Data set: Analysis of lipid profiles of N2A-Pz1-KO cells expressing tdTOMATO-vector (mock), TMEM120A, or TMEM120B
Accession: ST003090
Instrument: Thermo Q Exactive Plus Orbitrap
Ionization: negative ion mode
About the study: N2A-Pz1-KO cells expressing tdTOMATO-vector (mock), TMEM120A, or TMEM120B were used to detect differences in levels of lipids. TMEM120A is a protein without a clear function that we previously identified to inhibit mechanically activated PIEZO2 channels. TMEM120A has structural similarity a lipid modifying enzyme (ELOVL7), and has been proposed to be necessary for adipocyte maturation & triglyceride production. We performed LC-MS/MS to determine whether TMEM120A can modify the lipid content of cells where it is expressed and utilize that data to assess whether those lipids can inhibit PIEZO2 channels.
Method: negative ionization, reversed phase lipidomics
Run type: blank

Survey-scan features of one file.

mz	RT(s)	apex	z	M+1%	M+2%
455.0137	616	1.2e5	-	-	-
387.0263	618	5.3e5	1	12	-
220.0274	624	1.2e5	-	-	-
551.0321	625	1.2e5	-	-	-
201.0256	627	9.5e4	-	-	-
226.0578	628	9.3e4	-	-	-
227.2018	630	2.6e6	1	15	1
313.2386	630	1.0e5	1	22	-
297.2436	631	1.6e5	1	21	-
309.2048	631	1.5e5	-	-	-
389.2910	634	1.7e5	1	26	-
313.0786	635	2.8e5	1	8	16
201.0257	636	8.8e4	-	-	-
220.0277	637	1.3e5	-	-	-
306.0452	638	1.0e5	-	-	-
301.2174	642	9.3e4	-	-	-
234.0262	648	1.0e5	-	-	-
253.2175	651	4.2e5	1	18	-
206.0074	653	1.0e5	-	-	-
226.0578	653	9.5e4	-	-	-
241.2175	658	1.0e6	1	17	-
206.0072	659	1.2e5	-	-	-
206.0072	663	1.1e5	-	-	-
449.0420	664	1.2e5	-	-	-
279.2331	666	1.8e5	-	-	-
313.0785	670	1.5e5	-	-	-
226.0578	674	1.0e5	1	11	-
221.0242	674	9.5e4	-	-	-
206.0072	678	1.3e5	-	-	-
306.0266	679	8.7e4	-	-	-
227.0542	680	3.2e5	-	-	-
220.0268	680	2.5e5	-	-	-
367.0389	680	2.2e5	-	-	-
219.0304	680	9.3e4	-	-	-
218.0313	681	4.5e5	-	-	-
365.2673	681	1.4e5	-	-	-
283.2642	681	2.3e6	1	23	-
267.2330	681	1.9e5	-	-	-
297.1529	681	1.7e5	-	-	-
405.2234	681	1.4e5	-	-	-
255.1056	681	9.3e4	-	-	-
255.3614	682	4.0e5	-	-	-
395.1946	682	2.3e5	-	-	-
220.9905	682	1.7e5	-	-	-
255.2768	682	1.4e5	-	-	-
389.2887	682	1.4e5	-	-	-
420.2423	683	7.3e5	-	-	-
352.2241	683	5.6e5	-	-	-
779.4666	683	3.5e5	-	-	-
428.8735	683	1.9e5	-	-	-
233.1547	683	1.5e5	-	-	-
360.2609	683	2.5e6	1	17	40
318.2536	683	1.3e6	-	-	-
534.4580	683	5.9e5	-	-	-
219.0276	683	4.2e5	-	-	-
375.2729	683	2.1e5	-	-	-
221.0231	683	1.9e5	-	-	-
341.2695	683	1.6e5	-	-	-
250.1450	683	1.6e5	-	-	-
435.2129	683	1.3e5	-	-	-
255.2330	684	2.5e8	1	17	-
512.4762	684	1.5e6	1	27	-
340.2103	684	3.3e5	-	-	-
317.2576	684	2.8e5	-	-	-
323.2202	684	2.7e5	-	-	-
301.2383	684	2.2e5	-	-	-
256.3662	684	1.0e5	-	-	-
502.2453	684	2.6e5	-	-	-
333.2453	684	2.5e5	-	-	-
422.2134	684	1.7e5	-	-	-
401.2694	684	1.2e5	-	-	-
315.2539	685	1.3e6	-	-	-
893.6832	685	2.0e5	-	-	-
318.2494	685	1.5e5	-	-	-
419.2389	686	2.7e6	-	-	-
533.4546	686	1.4e6	-	-	-
615.4583	686	1.1e6	1	38	-
353.2098	686	3.0e5	-	-	-
255.2776	686	2.1e5	-	-	-
277.1806	686	1.4e5	-	-	-
213.1860	686	1.3e5	-	-	-
511.4729	686	4.0e6	-	-	-
257.2396	686	3.2e6	-	-	-
359.2646	686	3.3e5	-	-	-
337.2359	687	1.3e7	1	19	2
361.2573	687	5.5e6	-	-	-
255.1033	687	6.4e5	1	26	-
697.4625	687	6.4e5	-	-	-
399.2514	687	3.5e5	-	-	-
395.2277	687	3.3e5	-	-	-
255.2794	687	1.3e5	-	-	-
317.2503	687	7.1e6	-	-	-
316.2538	687	1.9e6	-	-	-
417.3220	687	7.7e5	1	35	-
365.2363	687	4.8e5	-	-	-
217.0349	687	3.2e5	-	-	-
975.6869	687	2.1e5	-	-	-
288.0305	687	1.8e5	-	-	-
430.2644	687	1.8e5	-	-	-
255.1895	687	1.7e5	-	-	-
397.1913	687	1.0e5	-	-	-
319.2460	688	9.8e5	1	18	-
403.3041	688	1.8e5	-	-	-
291.2095	688	1.6e5	-	-	-
477.1976	688	1.4e5	-	-	-
201.0255	688	1.7e5	-	-	-
315.1885	688	1.1e5	-	-	-
351.2206	689	2.2e6	-	-	-
255.3636	689	4.0e5	-	-	-
313.1915	689	3.0e5	-	-	-
241.2173	689	2.3e5	-	-	-
393.2676	689	2.0e5	-	-	-
233.0816	689	1.4e5	-	-	-
431.2606	689	9.7e4	-	-	-
501.2419	689	1.0e6	-	-	-
698.4660	689	3.0e5	-	-	-
431.3369	689	1.6e5	-	-	-
405.2233	689	1.3e5	-	-	-
401.2695	689	1.3e5	-	-	-
583.2450	690	3.6e5	1	37	-
227.2017	690	1.9e5	-	-	-
487.2263	690	1.2e5	-	-	-
426.8764	691	1.2e5	-	-	-
297.2434	691	9.1e4	-	-	-
481.2545	691	2.5e5	-	-	-
387.2537	691	1.0e5	-	-	-
297.2798	694	4.8e5	-	-	-
227.0540	694	2.8e5	-	-	-
281.2486	696	2.1e6	1	21	-
387.2731	696	9.9e4	1	17	-
463.0119	697	2.6e5	-	-	-
221.0233	697	1.4e5	-	-	-
298.2832	697	1.0e5	-	-	-
261.0416	699	1.7e5	-	-	-
465.0089	699	2.0e5	-	-	-
363.2516	700	1.7e5	-	-	-
455.0137	700	9.5e4	-	-	-
226.0577	701	1.4e5	1	11	-
239.0598	703	3.9e5	1	7	10
429.0507	703	2.7e5	1	19	60
427.0538	703	1.6e5	-	-	-
313.0785	703	1.0e5	-	-	-
373.0106	704	1.5e5	-	-	-
206.0071	704	1.2e5	-	-	-
204.0360	708	1.1e5	-	-	-
269.2487	710	1.5e6	1	20	2
206.0072	711	1.5e5	-	-	-
351.2517	711	1.3e5	-	-	-
227.2018	714	1.1e5	-	-	-
206.0072	715	1.6e5	-	-	-
291.0075	716	1.7e5	-	-	-
204.0360	717	1.2e5	1	11	-
469.0293	720	2.5e5	-	-	-
206.0072	720	1.6e5	-	-	-
449.0419	721	1.6e5	-	-	-
204.0360	721	1.1e5	-	-	-
306.0265	721	9.2e4	-	-	-
367.0387	723	2.4e5	-	-	-
531.0448	724	8.9e4	-	-	-
217.0349	726	1.4e5	-	-	-
206.0072	727	1.8e5	-	-	-
265.0483	727	1.1e5	-	-	-
551.0320	727	9.8e4	-	-	-
387.0262	728	5.5e5	-	-	-
693.2804	730	8.7e4	-	-	-
203.0327	731	1.2e6	-	-	-
309.2799	731	2.0e5	-	-	-
239.0597	732	9.5e5	1	6	-
311.2955	732	5.2e5	1	31	-
423.2258	732	2.5e5	-	-	-
450.2448	732	1.8e5	-	-	-
429.3200	732	1.2e5	-	-	-
449.2766	732	1.0e5	-	-	-
612.2802	732	9.2e4	-	-	-
369.2450	732	9.0e4	-	-	-
538.4109	732	5.4e5	1	40	-
227.2017	732	2.1e5	-	-	-
428.2863	732	1.5e5	-	-	-
437.2746	732	1.4e5	-	-	-
591.2889	732	1.3e5	-	-	-
383.3168	732	1.3e5	-	-	-
417.2807	732	9.2e4	-	-	-
387.2960	733	3.1e5	-	-	-
361.2766	733	2.6e5	-	-	-
445.0633	733	1.7e5	-	-	-
312.1718	733	1.6e5	-	-	-
505.2286	733	1.5e5	-	-	-
561.4864	733	1.1e5	-	-	-
421.2990	733	3.6e5	-	-	-
240.0593	733	1.9e5	-	-	-
239.1289	733	1.3e5	-	-	-
621.4175	733	1.0e5	-	-	-
498.9695	733	9.5e4	-	-	-
315.0753	733	9.1e4	-	-	-
529.2731	734	8.2e5	1	39	-
368.2417	734	5.3e5	-	-	-
381.2411	734	3.7e5	-	-	-
324.2988	734	3.2e5	-	-	-
223.0283	734	2.4e5	-	-	-
479.0244	734	1.5e5	-	-	-
343.2198	734	1.5e5	-	-	-
463.2441	734	1.4e5	-	-	-
241.0565	734	1.4e5	-	-	-
253.2171	734	1.4e5	-	-	-
233.1547	734	1.4e5	-	-	-
232.9754	734	1.2e5	-	-	-
467.2439	734	9.9e4	-	-	-
283.2642	734	2.2e8	1	19	2
365.2672	734	1.4e7	-	-	-
447.2703	734	2.8e6	1	24	-
325.3110	734	2.1e6	1	29	-
590.5208	734	7.2e5	-	-	-
313.0784	734	6.3e5	-	-	-
431.3360	734	4.0e5	1	29	-
329.2696	734	3.1e5	-	-	-
754.5298	734	2.9e5	-	-	-
250.9761	734	2.6e5	-	-	-
387.3286	734	2.4e5	-	-	-
381.2484	734	1.7e5	-	-	-
895.7740	734	1.5e5	-	-	-
532.2477	734	1.1e5	-	-	-
424.2294	734	1.0e5	-	-	-
393.2677	735	6.1e5	-	-	-
835.5285	735	3.2e5	1	46	-
351.2515	735	3.0e5	-	-	-
443.0664	735	2.5e5	-	-	-
407.3142	735	1.5e5	-	-	-
441.2534	735	1.4e5	-	-	-
425.2759	735	1.1e5	-	-	-
425.2229	735	9.8e4	-	-	-
389.2887	735	5.2e6	1	19	-
567.5358	735	3.3e6	1	43	13
388.2923	735	2.6e6	1	21	38
344.2851	735	1.8e6	1	18	88
343.2852	735	1.2e6	-	-	-
323.2954	735	1.1e6	-	-	-
430.3395	735	2.3e5	-	-	-
403.3043	735	2.1e5	-	-	-
288.0305	735	2.0e5	-	-	-
220.9907	735	1.4e5	-	-	-
488.8946	735	1.2e5	-	-	-
345.2816	736	7.7e6	1	19	11
366.2705	736	2.9e6	1	11	-
379.2520	736	2.9e6	1	23	-
589.5175	736	1.7e6	-	-	-
671.5203	736	1.0e6	1	49	12
341.2227	736	3.9e5	-	-	-
319.2408	736	3.8e5	-	-	-
405.3005	736	2.4e5	-	-	-
591.5240	736	1.6e5	-	-	-
441.0693	736	1.6e5	-	-	-
978.7808	736	1.5e5	-	-	-
458.2956	736	9.9e4	-	-	-
284.1153	736	9.2e4	-	-	-
427.2829	736	6.0e5	-	-	-
753.5265	736	4.7e5	-	-	-
509.2858	736	3.6e5	1	37	-
241.2174	736	2.0e5	-	-	-
433.2547	736	1.5e5	-	-	-
321.2379	736	1.5e5	-	-	-
465.3068	736	1.5e5	-	-	-
422.3022	736	1.1e5	-	-	-
477.0275	737	1.6e5	-	-	-
286.2710	737	1.5e5	-	-	-
393.1715	737	1.0e5	-	-	-
423.2590	737	2.9e5	-	-	-
539.5041	737	1.9e5	-	-	-
220.0269	737	1.3e5	-	-	-
490.8916	737	9.9e4	-	-	-
283.4169	738	4.0e5	1	23	-
977.7783	738	2.0e5	-	-	-
591.2888	738	1.8e5	-	-	-
482.2544	738	1.1e5	-	-	-
347.1507	739	1.2e5	-	-	-
917.5327	739	1.1e5	-	-	-
432.8679	739	9.0e4	-	-	-
217.0348	739	1.7e5	-	-	-
283.1108	739	1.6e5	-	-	-
391.2945	739	1.2e5	-	-	-
402.3079	739	1.1e5	-	-	-
470.2543	739	9.7e4	-	-	-
204.0359	740	1.9e5	-	-	-
266.1512	740	1.5e5	-	-	-
201.0256	741	1.5e5	-	-	-
257.2397	741	9.4e4	-	-	-
361.2575	741	1.8e5	-	-	-
347.2882	741	9.1e4	-	-	-
673.2935	742	1.1e5	-	-	-
515.2575	742	9.9e4	-	-	-
534.0000	742	9.2e4	-	-	-
227.0540	742	3.9e5	-	-	-
471.2623	742	9.9e4	-	-	-
611.2768	743	2.6e5	-	-	-
242.1763	743	1.5e5	-	-	-
693.2809	743	1.0e5	-	-	-
223.0201	745	1.1e6	-	-	-
519.3478	746	2.5e5	1	40	-
226.0577	747	1.8e5	-	-	-
306.0265	747	9.7e4	-	-	-
459.3268	748	7.2e5	1	39	-
206.0071	749	1.8e5	-	-	-
261.0418	750	1.2e5	-	-	-
551.0320	750	9.6e4	-	-	-
339.3267	751	3.1e5	1	23	-
419.2392	751	1.4e5	-	-	-
221.0233	751	9.3e4	-	-	-
218.0317	753	2.2e5	-	-	-
239.0598	753	3.0e5	1	7	-
206.0071	753	1.7e5	-	-	-
373.0105	753	1.3e5	-	-	-
313.0785	754	4.6e5	1	8	14
314.0781	754	9.4e4	-	-	-
217.0031	755	2.3e5	-	-	-
297.2799	756	2.4e5	-	-	-
305.0231	757	1.0e6	-	-	-
217.0349	757	1.6e5	-	-	-
387.0262	757	5.3e5	-	-	-
201.0256	757	1.1e5	-	-	-
206.0071	759	2.0e5	-	-	-
219.0289	759	2.1e5	-	-	-
217.0031	759	2.0e5	-	-	-
397.3324	759	1.1e5	-	-	-
227.2018	760	1.2e5	-	-	-
291.0075	763	1.6e5	-	-	-
469.0293	766	2.3e5	1	17	-
407.2958	766	2.0e5	1	37	-
227.2018	767	1.2e5	-	-	-
217.0031	768	1.9e5	-	-	-
519.3479	769	2.5e5	-	-	-
204.0360	771	1.6e5	-	-	-
520.3513	771	1.0e5	1	23	-
351.3269	772	1.2e5	-	-	-
220.9907	773	1.0e5	-	-	-
760.5163	773	1.0e5	1	54	-
239.0598	774	3.0e5	1	10	-
217.0031	774	2.0e5	-	-	-
313.0785	775	3.2e5	-	-	-
566.4429	776	3.1e5	-	-	-
218.0318	776	2.0e5	-	-	-
353.3425	776	3.2e5	1	27	-
393.2987	776	2.3e5	1	25	-
417.3207	777	9.1e4	-	-	-
311.2956	778	2.5e6	1	22	2
217.0349	778	1.3e5	-	-	-
373.3132	778	1.2e5	1	26	15
567.4463	778	1.0e5	1	28	-
647.4659	778	1.0e5	-	-	-
834.5309	778	9.9e4	-	-	-
365.3425	780	3.5e5	1	25	-
471.4420	780	9.1e4	-	-	-
224.0235	781	8.8e4	-	-	-
367.3582	782	9.0e5	1	28	-
227.2018	782	1.2e5	-	-	-
449.3613	783	1.0e5	-	-	-
337.3113	783	1.1e5	-	-	-
836.5493	784	8.9e4	1	47	17
449.0419	784	2.0e5	-	-	-
673.4833	784	1.1e5	1	50	-
217.0031	785	1.7e5	-	-	-
218.0316	786	2.0e5	-	-	-
531.0447	788	9.3e4	-	-	-
227.0541	790	3.4e5	-	-	-
240.0594	791	1.1e5	-	-	-
217.0031	791	1.6e5	-	-	-
218.0318	792	1.8e5	-	-	-
788.5472	794	3.9e5	-	-	-
226.0578	794	1.7e5	-	-	-
367.0388	795	3.6e5	-	-	-
381.3739	795	3.2e5	1	30	-
325.3112	795	2.0e5	-	-	-
412.2858	795	1.0e5	1	28	-
810.5291	795	9.2e4	1	53	-
218.0318	796	1.9e5	-	-	-
425.3637	796	1.3e5	-	-	-
789.5507	798	1.8e5	1	23	14
217.0031	798	1.6e5	-	-	-
217.0031	802	1.5e5	-	-	-
227.2018	807	1.2e5	-	-	-
701.5143	811	1.8e5	-	-	-
478.3184	811	1.6e5	-	-	-
218.0312	812	1.9e5	-	-	-
339.3268	814	5.7e5	1	25	3
218.0316	814	1.6e5	-	-	-
393.3739	815	1.6e5	1	32	-
395.3895	816	3.4e5	-	-	-
362.9817	816	8.8e4	-	-	-
396.3929	817	1.0e5	1	19	-
407.3896	818	5.1e5	1	33	-
816.5782	818	9.4e4	1	42	-
409.4051	820	9.4e5	1	29	5
491.4082	820	9.4e4	1	40	-
818.5940	823	1.9e5	1	55	-
217.0031	824	1.2e5	-	-	-
353.3425	828	2.9e5	1	23	-
423.4208	829	2.3e5	1	30	-
473.4001	830	1.7e5	-	-	-
280.9788	830	1.1e5	-	-	-
227.2018	831	1.5e5	-	-	-
766.5420	834	9.3e4	-	-	-
598.5165	835	1.8e5	1	38	9
